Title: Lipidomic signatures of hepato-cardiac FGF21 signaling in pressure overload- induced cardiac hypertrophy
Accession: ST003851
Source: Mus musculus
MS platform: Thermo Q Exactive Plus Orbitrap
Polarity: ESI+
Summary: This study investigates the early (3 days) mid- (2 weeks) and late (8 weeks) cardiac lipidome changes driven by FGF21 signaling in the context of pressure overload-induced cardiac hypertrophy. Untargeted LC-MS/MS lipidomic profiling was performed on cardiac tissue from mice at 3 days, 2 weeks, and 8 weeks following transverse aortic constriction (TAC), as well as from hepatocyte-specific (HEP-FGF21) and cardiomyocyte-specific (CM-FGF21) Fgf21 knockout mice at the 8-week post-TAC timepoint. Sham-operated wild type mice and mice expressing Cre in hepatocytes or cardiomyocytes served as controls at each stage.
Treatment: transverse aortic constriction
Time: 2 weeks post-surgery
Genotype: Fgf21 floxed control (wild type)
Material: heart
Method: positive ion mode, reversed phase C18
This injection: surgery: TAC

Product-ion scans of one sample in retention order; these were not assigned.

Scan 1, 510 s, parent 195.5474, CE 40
89.0602|10000
90.1275|3367
107.8943|3042

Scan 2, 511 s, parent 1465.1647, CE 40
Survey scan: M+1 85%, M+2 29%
124.9998|1843
184.0730|10000
731.6043|806
734.5690|1345
1465.1661|872

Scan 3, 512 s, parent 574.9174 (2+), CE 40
81.0705|3154
84.0813|4167
95.0859|1197
99.0443|2489
102.0916|5127
115.0394|1022
123.1170|3574
145.0496|1298
145.6497|616
159.0650|1479
202.1070|2571
216.1226|2710
240.0355|670
280.7236|696
311.2946|2761
339.4905|699
344.7858|683
368.3524|2856
405.6474|715
444.7252|683
574.9178|10000
851.6296|734

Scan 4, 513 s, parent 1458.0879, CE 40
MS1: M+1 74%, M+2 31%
124.9998|2039
184.0730|10000
734.5688|3840

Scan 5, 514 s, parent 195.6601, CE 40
51.3835|7717
52.0297|8717
53.7709|8104
59.3392|7368
145.3720|10000

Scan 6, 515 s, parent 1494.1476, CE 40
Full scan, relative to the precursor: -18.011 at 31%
124.9998|2268
184.0730|10000
185.0763|634
734.5687|1032
735.5717|977
760.5833|977
761.5867|1082

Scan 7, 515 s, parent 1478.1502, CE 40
124.9997|2266
184.0729|10000
734.5675|1210
744.5890|2314
1478.1492|1752

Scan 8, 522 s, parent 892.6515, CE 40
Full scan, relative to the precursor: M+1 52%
86.0969|2407
98.9845|308
124.9998|1769
184.0728|10000
834.5959|1226

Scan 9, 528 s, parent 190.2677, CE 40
52.5872|8997
89.3864|7464
105.0449|8692
116.6005|10000
126.6202|9201

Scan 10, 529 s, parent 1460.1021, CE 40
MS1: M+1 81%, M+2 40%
124.9998|2216
184.0730|10000
760.5837|4441

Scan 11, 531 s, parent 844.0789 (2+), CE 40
123.1167|1587
124.9995|281
145.0495|1384
159.0642|792
162.7332|232
166.1585|551
184.0723|891
202.1071|2351
216.1224|1699
283.2619|1866
284.1857|263
285.1810|617
298.2012|290
324.2160|309
340.3204|2216
341.3261|241
517.7911|271
595.4294|284
605.8340|275
658.5792|503
737.0229|531
737.5351|324
776.2085|306
844.0757|10000
1099.6738|293
1210.5267|279
1389.9625|327

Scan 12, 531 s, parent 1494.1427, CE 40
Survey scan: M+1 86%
124.9998|2239
184.0730|10000
734.5688|1921
760.5836|1980
1494.1440|2157

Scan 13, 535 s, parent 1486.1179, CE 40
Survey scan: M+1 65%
124.9999|2213
184.0730|10000
760.5839|3582

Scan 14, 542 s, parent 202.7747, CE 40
52.9448|7617
57.4304|7070
57.7832|8506
64.3922|8931
65.3765|10000
67.1716|8042
116.8268|7300

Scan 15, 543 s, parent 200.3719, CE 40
56.8534|5142
77.5071|6255
96.5879|10000
100.7175|4380
105.1654|5195
123.0809|4958
143.0755|4534

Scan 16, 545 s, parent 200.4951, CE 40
64.9040|7642
65.3396|7812
70.4105|10000
71.6349|7485
92.6896|8306
118.3357|9546
132.6575|7837

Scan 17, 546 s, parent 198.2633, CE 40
103.9434|9649
113.0273|9332
123.0808|10000
192.0868|8442

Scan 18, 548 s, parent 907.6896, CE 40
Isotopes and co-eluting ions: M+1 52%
74.0971|1801
116.1435|10000
651.5306|519

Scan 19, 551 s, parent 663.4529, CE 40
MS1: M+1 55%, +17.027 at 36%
57.0708|4001
91.0546|704
147.1167|533
233.0356|562
251.0457|1498
327.0772|10000
383.1395|7598
439.2021|7163
495.2641|5229
551.3274|7334
607.3907|5537
663.4515|1251

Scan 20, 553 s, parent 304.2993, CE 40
58.0660|2656
91.0546|8511
119.0863|353
122.0151|306
212.2367|2104
304.2984|10000

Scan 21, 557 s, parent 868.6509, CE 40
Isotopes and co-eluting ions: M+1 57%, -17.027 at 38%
71.0737|349
86.0970|2952
98.9847|338
124.9998|2054
184.0731|10000
810.5977|1104

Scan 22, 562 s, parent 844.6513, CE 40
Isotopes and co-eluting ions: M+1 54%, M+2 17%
60.0816|342
71.0736|410
86.0969|2578
98.9847|349
124.9998|1726
184.0730|10000
786.5970|781

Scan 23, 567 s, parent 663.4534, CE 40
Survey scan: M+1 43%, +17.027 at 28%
57.0708|4001
91.0547|611
147.1166|661
233.0356|457
251.0461|1599
327.0772|10000
383.1398|7373
439.2017|7388
495.2640|5972
551.3274|7070
607.3905|5532
663.4526|1409

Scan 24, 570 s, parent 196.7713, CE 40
153.1386|10000
168.1637|2620
178.0889|2457

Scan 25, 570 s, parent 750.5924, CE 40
88.1125|10000

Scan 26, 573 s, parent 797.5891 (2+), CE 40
124.9999|2017
134.1174|925
170.0574|1368
184.0731|10000
185.0764|1212
186.0771|346
341.3044|467
342.3077|380
502.3278|303
628.5375|5376
656.5599|340
786.6022|442
808.5789|747

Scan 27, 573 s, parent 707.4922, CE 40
57.0707|3220
90.8739|1959
183.8584|2559
184.0734|10000
257.0867|2078
291.0312|1949
309.0543|2402
327.0779|4138
369.7236|2159
383.1393|3003
439.1997|5371
495.2636|3760

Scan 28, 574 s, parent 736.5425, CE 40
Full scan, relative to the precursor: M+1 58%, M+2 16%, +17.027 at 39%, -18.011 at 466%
74.0971|10000
184.0730|938

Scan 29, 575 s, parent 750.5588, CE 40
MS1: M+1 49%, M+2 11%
88.1125|10000

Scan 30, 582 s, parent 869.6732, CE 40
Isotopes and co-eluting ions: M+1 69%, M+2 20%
67.0551|319
91.0550|386
102.1280|10000
184.0725|640
341.3035|469
627.5334|3794

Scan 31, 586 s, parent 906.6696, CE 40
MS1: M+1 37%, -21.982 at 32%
71.0737|381
86.0969|3230
98.9847|494
124.9999|2546
184.0730|10000
848.6106|1722

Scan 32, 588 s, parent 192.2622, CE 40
53.0654|9916
53.9124|10000

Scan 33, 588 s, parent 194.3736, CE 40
58.0659|2452
71.9933|364
81.9449|308
91.1210|357
107.0492|1880
121.8829|340
135.0439|10000
149.0600|437
176.1077|519

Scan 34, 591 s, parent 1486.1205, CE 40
124.9998|2286
184.0730|10000
185.0768|610
577.5182|503
578.5228|558
627.5341|683
628.5363|610
718.5740|2139
719.5776|1941

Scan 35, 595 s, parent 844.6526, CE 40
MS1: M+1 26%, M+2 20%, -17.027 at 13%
60.0816|464
86.0970|3018
124.9998|1956
184.0730|10000
786.5983|869

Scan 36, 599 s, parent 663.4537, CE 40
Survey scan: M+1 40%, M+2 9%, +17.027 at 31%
57.0708|4741
91.0545|656
147.1167|705
233.0365|620
251.0472|1632
307.1099|456
327.0771|10000
383.1398|7422
439.2021|7329
495.2641|5605
495.3375|309
551.3275|7124
607.3904|5376
663.4522|1554

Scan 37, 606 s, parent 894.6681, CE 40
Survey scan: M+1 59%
71.0736|392
86.0969|2927
98.9846|413
124.9997|2115
184.0729|10000
836.6126|1184

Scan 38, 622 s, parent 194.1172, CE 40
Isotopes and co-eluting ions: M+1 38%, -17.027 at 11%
58.0659|2183
107.0493|1484
135.0439|8740
152.0703|475
152.1073|295
176.1063|301
194.1172|10000

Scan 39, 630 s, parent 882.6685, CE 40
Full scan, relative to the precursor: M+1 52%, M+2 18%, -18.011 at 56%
71.0736|346
86.0969|2800
98.9845|471
124.9998|1709
184.0730|10000
824.6108|1183

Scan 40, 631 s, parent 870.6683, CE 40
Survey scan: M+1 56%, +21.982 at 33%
71.0735|450
86.0970|3154
98.9847|324
124.9999|1588
184.0731|10000
812.6153|1245

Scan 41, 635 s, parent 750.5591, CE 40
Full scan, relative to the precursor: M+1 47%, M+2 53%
88.1126|10000
184.0731|869

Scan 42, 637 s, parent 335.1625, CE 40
103.0975|9454
120.0889|10000
148.0604|9604
226.1627|9509

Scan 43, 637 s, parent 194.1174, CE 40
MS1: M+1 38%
58.0660|2085
69.9387|303
85.0998|269
97.0313|258
107.0494|1356
124.0756|374
134.0964|332
135.0439|8408
148.1113|518
149.0594|442
152.0706|419
176.1059|309
194.1173|10000

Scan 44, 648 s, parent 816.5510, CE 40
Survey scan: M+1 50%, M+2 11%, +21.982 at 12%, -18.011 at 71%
57.0707|2357
60.0818|777
67.0549|2615
69.0706|1099
71.0861|1609
79.0548|1785
81.0705|1949
85.1017|1111
86.0970|2952
91.0548|2844
93.0703|1043
95.0861|1417
98.9847|640
105.0705|1632
119.0855|656
120.9662|10000
124.9995|1854
164.0080|9502
184.0730|9541
186.0776|1075
186.9091|710
194.0403|670
239.1305|654
367.1944|1742
544.9242|662
675.5323|8862
773.5059|4624
816.5450|6289

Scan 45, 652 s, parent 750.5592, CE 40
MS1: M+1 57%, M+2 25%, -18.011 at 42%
88.1126|10000
184.0733|339

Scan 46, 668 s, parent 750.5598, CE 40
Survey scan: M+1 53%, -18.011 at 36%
88.1126|10000

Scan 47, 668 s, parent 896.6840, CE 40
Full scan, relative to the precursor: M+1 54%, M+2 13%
71.0735|337
86.0969|2749
98.9846|348
124.9998|2004
184.0730|10000
838.6266|1362

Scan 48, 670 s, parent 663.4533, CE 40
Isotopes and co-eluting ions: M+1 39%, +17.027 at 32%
57.0707|4666
91.0547|647
102.1271|430
251.0462|1553
327.0772|10000
383.1400|6387
437.4940|452
439.2020|6738
495.2635|5679
534.4731|484
551.3287|6455
607.3895|5479
649.4037|501
663.4550|1407

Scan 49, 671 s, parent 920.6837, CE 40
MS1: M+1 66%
71.0736|368
86.0969|2817
98.9845|371
124.9998|1776
184.0730|10000
862.6295|1550

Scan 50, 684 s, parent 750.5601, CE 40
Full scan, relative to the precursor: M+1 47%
88.1126|10000

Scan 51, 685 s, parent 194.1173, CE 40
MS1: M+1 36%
58.0660|2196
107.0495|1409
134.0960|322
135.0438|8418
148.1112|408
149.0592|476
152.0703|441
176.1063|659
194.1171|10000
